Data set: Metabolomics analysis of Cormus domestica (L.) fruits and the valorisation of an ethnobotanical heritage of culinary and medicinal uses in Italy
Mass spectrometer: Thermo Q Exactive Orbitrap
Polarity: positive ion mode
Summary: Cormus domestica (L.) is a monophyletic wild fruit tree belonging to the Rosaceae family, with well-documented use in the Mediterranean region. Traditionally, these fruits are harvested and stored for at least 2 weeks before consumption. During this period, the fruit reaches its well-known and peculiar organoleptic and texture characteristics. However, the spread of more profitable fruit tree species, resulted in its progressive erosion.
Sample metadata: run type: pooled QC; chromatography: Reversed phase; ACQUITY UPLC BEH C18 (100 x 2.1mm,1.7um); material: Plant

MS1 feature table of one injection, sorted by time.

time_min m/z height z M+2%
4.76 237.109 1.6e6 - -
4.76 227.088 1.0e6 - -
4.77 353.217 7.8e6 1 -
4.77 173.153 4.3e6 1 -
4.77 373.183 3.8e6 1 -
4.77 191.164 3.5e6 1 -
4.77 353.157 3.3e6 1 -
4.77 183.099 1.3e6 - -
4.77 155.143 1.4e6 - -
4.78 183.091 3.7e6 1 -
4.78 141.091 2.2e6 - -
4.78 127.075 1.6e6 - -
4.78 229.104 1.2e6 - -
4.79 235.094 2.1e6 - -
4.79 259.070 1.7e6 - -
4.80 181.083 2.3e6 - -
4.80 265.104 2.1e6 1 -
4.80 288.180 2.0e6 1 -
4.80 260.149 1.3e6 - -
4.81 306.191 4.9e6 1 -
4.81 283.115 1.0e7 1 -
4.81 191.068 3.9e6 1 -
4.81 269.136 3.7e6 1 -
4.81 278.160 3.3e6 1 -
4.81 109.065 2.7e6 - -
4.81 299.089 1.3e6 - -
4.81 232.154 1.2e6 - -
4.82 209.078 6.9e6 1 -
4.82 452.359 1.5e6 1 -
4.82 204.123 1.1e6 - -
4.83 300.180 2.2e6 1 -
4.83 277.104 1.8e6 1 -
4.83 272.149 1.5e6 - -
4.84 143.034 1.6e6 - -
4.84 345.115 2.2e6 1 -
4.84 340.160 1.6e6 - -
4.84 498.364 1.3e6 1 -
4.86 227.089 2.2e6 - -
4.86 252.086 1.0e6 - -
4.86 230.175 2.8e6 1 -
4.87 207.099 5.0e6 1 -
4.87 244.154 3.4e6 1 -
4.87 111.080 3.4e6 - -
4.87 167.106 3.3e6 1 -
4.87 125.096 2.5e6 - -
4.87 279.120 2.0e6 1 -
4.87 153.127 1.9e6 - -
4.87 185.117 1.9e6 - -
4.87 297.131 1.8e6 - -
4.87 302.196 1.7e6 1 -
4.87 135.117 1.5e6 - -
4.87 221.078 6.6e6 1 -
4.87 139.075 5.0e6 1 -
4.87 246.170 3.0e6 1 -
4.87 193.122 1.0e6 - -
4.88 274.201 6.9e6 1 -
4.88 211.132 4.1e6 1 -
4.88 285.131 2.6e6 1 -
4.88 229.143 1.5e6 - -
4.88 167.070 1.3e6 - -
4.88 147.117 1.2e6 - -
4.89 223.094 3.0e6 1 -
4.89 373.183 2.5e6 1 -
4.89 305.065 1.4e6 - -
4.89 217.107 1.4e6 - -
4.90 249.109 2.8e6 - -
4.90 239.089 2.7e6 1 -
4.90 116.107 1.3e6 - -
4.90 253.104 1.8e6 - -
4.91 211.093 1.7e6 - -
4.92 253.141 2.7e6 1 -
4.93 432.280 4.7e6 1 -
4.93 251.089 4.5e6 1 -
4.93 437.235 3.7e6 1 -
4.93 246.133 2.6e6 1 -
4.93 229.107 2.2e6 1 -
4.93 143.034 1.5e6 - -
4.94 136.989 2.2e6 - -
4.94 451.214 2.0e6 1 -
4.94 446.259 1.8e6 1 -
4.94 491.209 2.7e6 1 -
4.94 292.230 2.2e6 2 -
4.94 311.194 1.7e6 - -
4.94 465.194 1.6e6 - -
4.94 303.221 1.3e6 2 -
4.94 257.186 1.2e6 - -
4.94 127.112 1.1e6 - -
4.94 583.454 1.1e6 1 -
4.95 460.238 1.7e6 1 -
4.95 469.227 1.3e6 - -
4.95 411.162 1.2e6 - -
4.95 167.107 1.1e6 - -
4.96 114.091 7.3e6 1 -
4.96 260.233 3.2e6 1 -
4.96 451.325 2.2e6 1 -
4.96 257.172 1.4e6 - -
4.96 353.157 1.2e6 - -
4.97 211.133 2.6e6 1 -
4.97 274.201 2.3e6 - -
4.97 246.170 1.2e6 - -
4.97 165.091 1.1e6 - -
4.97 294.191 5.3e6 1 -
4.97 251.125 3.8e6 1 -
4.97 287.089 1.5e6 - -
4.97 479.320 1.4e6 1 -
4.98 266.160 1.2e6 - -
4.98 170.117 7.7e6 1 -
4.98 188.128 4.4e6 1 -
4.98 255.122 1.9e6 - -
4.98 142.122 1.6e6 - -
4.98 181.122 1.2e6 - -
4.98 202.143 1.1e6 - -
4.98 471.354 1.1e6 1 -
4.99 210.110 8.2e6 1 -
4.99 277.104 2.0e6 - -
4.99 593.220 1.2e6 1 -
4.99 415.193 1.2e6 - -
4.99 300.180 1.2e6 - -
5.00 400.217 5.4e6 1 -
5.00 143.034 1.3e6 - -
5.00 375.198 2.1e6 1 -
5.00 209.078 1.6e6 - -
5.01 127.075 2.1e6 - -
5.01 187.096 1.2e6 - -
5.01 274.165 4.7e6 1 -
5.01 302.196 4.3e6 1 -
5.01 203.047 1.7e6 - -
5.02 279.120 5.5e6 1 -
5.02 163.039 1.8e6 - -
5.02 597.142 1.6e6 1 -
5.02 257.138 1.4e6 - -
5.02 245.092 1.3e6 - -
5.02 131.034 1.3e6 - -
5.02 207.138 2.0e6 1 -
5.02 195.065 1.5e6 - -
5.02 143.034 1.4e6 - -
5.02 457.110 1.4e6 1 -
5.03 111.117 1.6e6 - -
5.03 273.075 1.3e6 - -
5.03 288.180 1.3e6 - -
5.04 237.116 1.9e6 - -
5.04 336.238 1.5e6 - -
5.04 187.133 9.3e6 1 -
5.04 313.162 5.5e6 1 -
5.04 366.212 4.6e6 1 -
5.04 151.112 2.9e6 - -
5.04 133.101 1.8e6 - -
5.04 387.141 1.3e6 - -
5.05 563.209 5.9e6 1 7
5.05 285.131 4.6e6 1 -
5.05 211.133 1.9e6 - -
5.05 308.206 1.3e6 - -
5.06 251.125 4.4e6 1 -
5.06 274.201 2.1e6 1 -
5.06 307.115 1.7e6 - -
5.06 331.154 1.4e6 - -
5.08 435.128 1.6e6 1 -
5.08 143.034 1.3e6 - -
5.08 438.085 1.1e6 1 -
5.09 166.985 1.2e6 - -
5.09 455.131 1.7e6 1 -
5.09 171.979 1.7e6 - -
5.09 139.953 1.1e6 - -
5.10 264.144 5.3e6 1 -
5.10 299.183 1.9e6 - -
5.10 237.109 1.8e6 - -
5.10 593.220 1.5e6 1 -
5.10 357.152 1.4e6 1 -
5.10 257.042 1.2e6 - -
5.11 265.104 1.9e6 1 -
5.11 219.101 1.2e6 - -
5.11 213.146 5.0e6 1 -
5.11 173.153 3.7e6 1 -
5.11 341.157 3.4e6 - -
5.11 155.143 1.3e6 - -
5.11 225.110 1.2e6 - -
5.11 331.172 1.1e6 - -
5.12 127.075 1.3e6 - -
5.12 274.165 1.2e6 - -
5.12 279.120 2.2e6 1 -
5.12 302.196 1.5e6 - -
5.13 249.112 3.7e6 1 -
5.13 575.209 2.2e6 1 -
5.13 290.196 1.9e6 - -
5.13 355.172 1.2e6 1 -
5.13 146.060 1.2e6 - -
5.13 283.151 3.5e6 1 -
5.13 306.227 1.1e6 - -
5.14 278.211 5.3e6 1 -
5.14 405.173 2.3e6 1 -
5.14 379.099 2.1e6 1 -
5.14 374.144 1.6e6 1 -
5.14 400.217 1.1e6 - -
5.14 253.141 1.1e6 - -
5.14 223.094 7.6e6 1 -
5.14 218.138 3.3e6 1 -
5.14 197.117 2.6e6 1 -
5.14 246.170 1.7e6 - -
5.14 137.096 1.7e6 - -
5.15 215.128 1.5e6 - -
5.15 201.112 1.5e6 - -
5.16 476.306 3.7e6 1 -
5.16 481.261 3.1e6 1 -
5.16 239.089 1.8e6 - -
5.16 294.191 6.4e6 1 -
5.16 273.075 2.0e6 1 -
5.16 266.160 1.7e6 - -
5.17 457.110 2.0e6 1 -
5.17 495.241 1.7e6 1 -
5.17 490.285 1.5e6 1 -
5.17 509.220 1.6e6 - -
5.17 504.265 1.3e6 1 -
5.18 299.183 1.3e6 - -
5.19 517.225 3.0e6 1 -
5.19 309.131 1.7e6 1 -
5.19 297.131 1.5e6 - -
5.19 419.225 1.3e6 1 -
5.19 253.104 1.2e6 - -
5.19 332.206 1.0e6 - -
5.19 153.127 1.6e6 - -
5.19 512.270 1.4e6 1 -
5.20 579.170 2.3e6 1 -
5.20 411.198 2.0e6 1 -
5.20 209.153 1.9e6 1 -
5.20 520.346 1.7e6 1 -
5.20 389.217 1.6e6 1 -
5.20 255.156 1.1e6 - -
5.20 207.099 1.1e6 - -
5.21 227.128 3.6e6 1 -
5.21 143.034 1.4e6 - -
5.21 272.185 1.1e6 - -
5.21 167.106 8.5e6 1 -
5.21 364.196 4.8e6 1 -
5.21 249.111 4.5e6 1 -
5.21 121.101 2.6e6 1 -
5.21 575.209 2.0e6 1 -
5.21 202.144 1.2e6 - -
5.22 171.138 1.4e6 - -
5.22 438.257 1.1e6 1 -
5.23 172.133 1.2e6 - -
5.24 461.199 2.8e6 1 -
5.24 357.152 1.5e6 1 -
5.24 352.233 1.3e6 - -
5.25 213.109 2.7e6 1 -
5.25 324.201 2.0e6 - -
5.25 505.204 1.4e6 1 -
5.25 307.175 1.4e6 - -
5.25 345.131 1.1e6 - -
5.25 290.196 6.9e6 1 -
5.25 267.120 6.5e6 1 -
5.25 127.112 3.8e6 1 -
5.25 262.165 2.8e6 1 -
5.26 177.054 1.5e6 - -
5.26 345.152 1.9e6 1 -
5.26 127.075 1.9e6 - -
5.26 419.225 1.4e6 - -
5.27 285.131 3.6e6 1 -
5.27 279.170 1.2e6 - -
5.27 207.138 1.4e6 - -
5.28 253.104 1.7e6 - -
5.29 197.117 5.4e6 1 -
5.29 219.099 3.4e6 1 -
5.29 181.083 2.6e6 - -
5.29 143.034 1.4e6 - -
5.29 242.175 1.4e6 - -
5.29 281.099 1.1e6 - -
5.29 523.346 2.2e6 1 -
5.29 491.320 1.2e6 1 -
5.29 469.338 1.1e6 1 -
5.30 313.162 7.3e6 1 -
5.30 284.185 1.0e6 - -
5.30 336.238 1.0e6 - -
5.31 473.178 1.7e6 1 -
5.31 265.104 1.5e6 - -
5.31 261.109 1.1e6 - -
5.31 213.146 1.7e6 - -
5.31 225.112 1.4e6 - -
5.32 90.976 1.0e6 - -
5.32 211.130 1.8e6 - -
5.32 299.183 1.2e6 - -
5.33 371.167 1.3e6 - -
5.33 163.039 5.4e6 1 -
5.33 195.065 1.9e6 - -
5.33 233.065 1.9e6 - -
5.33 251.055 1.7e6 - -
5.34 435.089 8.9e6 1 4
5.34 430.134 4.5e6 1 -
5.34 131.034 4.5e6 - -
5.34 196.003 3.8e6 - -
5.34 215.055 3.1e6 1 -
5.34 359.763 1.3e6 2 -
5.34 428.118 1.2e6 - -
5.34 413.108 1.1e6 - -
5.34 348.772 2.9e6 2 -
5.34 433.074 1.6e6 1 -
5.35 498.401 8.8e6 1 5
5.35 369.152 4.9e6 1 -
5.35 364.196 1.1e6 - -
5.35 470.370 4.4e6 1 -
5.36 520.332 2.7e6 1 -
5.36 525.288 2.3e6 1 -
5.36 491.299 1.1e6 1 -
5.36 232.154 2.9e6 1 -
5.36 215.128 1.3e6 - -
5.37 237.109 9.7e6 1 -
5.37 231.112 2.6e6 1 -
5.37 260.185 2.2e6 1 -
5.37 239.089 1.6e6 - -
5.37 539.267 1.3e6 1 -
5.37 153.034 1.2e6 - -
5.37 534.312 1.1e6 1 -
5.37 157.086 1.1e6 - -
5.37 197.078 1.8e6 - -
5.37 553.246 1.4e6 - -
5.37 171.102 1.2e6 - -
5.37 195.062 1.2e6 - -
5.37 548.291 1.1e6 - -
5.39 503.209 2.0e6 1 -
5.39 357.152 1.6e6 - -
5.39 181.122 1.5e6 - -
5.39 337.162 1.0e6 - -
5.39 285.131 2.9e6 1 -
5.39 287.146 1.1e6 - -
5.40 417.173 1.1e6 - -
5.40 338.181 1.1e6 - -
5.40 373.183 1.1e6 - -
5.40 343.136 2.5e6 1 -
5.40 311.146 2.0e6 1 -
5.40 267.120 1.9e6 1 -
5.40 347.167 1.6e6 - -
5.40 290.196 1.5e6 - -
5.40 461.144 1.4e6 1 -
5.40 221.114 1.4e6 - -
5.40 211.093 1.3e6 - -
5.42 341.157 2.7e6 1 -
5.42 336.201 1.0e6 - -
5.42 297.131 1.0e6 - -
5.42 143.034 1.3e6 - -
5.43 377.216 2.0e6 1 -
5.43 281.099 1.6e6 - -
5.43 399.198 7.5e6 1 -
5.43 215.164 1.3e6 - -
5.43 331.172 1.2e6 - -
5.44 292.722 3.9e6 2 -
5.44 584.437 3.7e6 1 -
5.44 329.157 8.0e6 1 -
5.44 352.233 1.7e6 1 -
5.45 274.201 4.0e6 1 -
5.45 229.143 2.7e6 1 -
5.45 193.122 1.4e6 - -
5.45 324.201 1.1e6 - -
5.46 251.125 1.0e7 1 -
5.46 209.114 5.0e6 1 -
5.46 246.170 3.6e6 1 -
5.46 453.173 3.2e6 1 -
5.46 187.133 2.1e6 - -
5.46 448.217 1.9e6 1 -
5.46 211.133 1.4e6 - -
5.46 257.172 1.2e6 - -
5.47 371.167 6.6e6 1 -
5.47 369.152 2.9e6 1 -
5.47 327.141 1.3e6 - -
5.47 411.198 1.2e6 1 -
5.47 517.225 1.9e6 1 -
5.48 951.179 2.9e6 1 15
5.49 268.041 2.6e6 2 -
5.49 269.136 1.5e6 - -
5.50 487.214 8.3e6 1 4
5.50 301.034 3.4e6 1 -
5.50 272.541 1.4e6 - -
5.50 339.141 1.4e6 - -
5.50 482.259 1.1e6 - -
5.50 140.068 1.1e6 - -
5.50 389.178 2.2e6 1 -
5.50 485.068 1.2e6 1 -
5.51 205.143 1.7e6 - -
5.51 260.185 5.0e6 1 -
5.51 232.154 2.7e6 1 -
5.51 207.099 1.9e6 - -
5.51 97.065 1.6e6 - -
5.52 289.164 1.7e6 - -
5.52 215.128 1.6e6 - -
5.52 167.107 1.5e6 - -
5.52 313.162 7.8e6 1 -
5.53 635.252 1.1e6 1 -
5.54 281.136 1.5e6 - -
5.54 564.358 1.5e6 1 -
5.55 345.152 3.7e6 1 -
5.55 569.314 1.7e6 1 -
5.55 457.167 1.5e6 - -
5.55 325.057 2.6e6 2 -
5.55 599.196 2.1e6 1 -
5.55 263.125 1.6e6 - -
5.55 258.170 1.3e6 - -
5.55 630.134 1.2e6 2 -
5.56 334.062 1.7e6 - -
5.56 286.201 1.7e6 - -
5.56 387.198 1.2e6 - -
5.56 631.126 1.1e6 1 -
5.56 597.272 1.0e6 - -
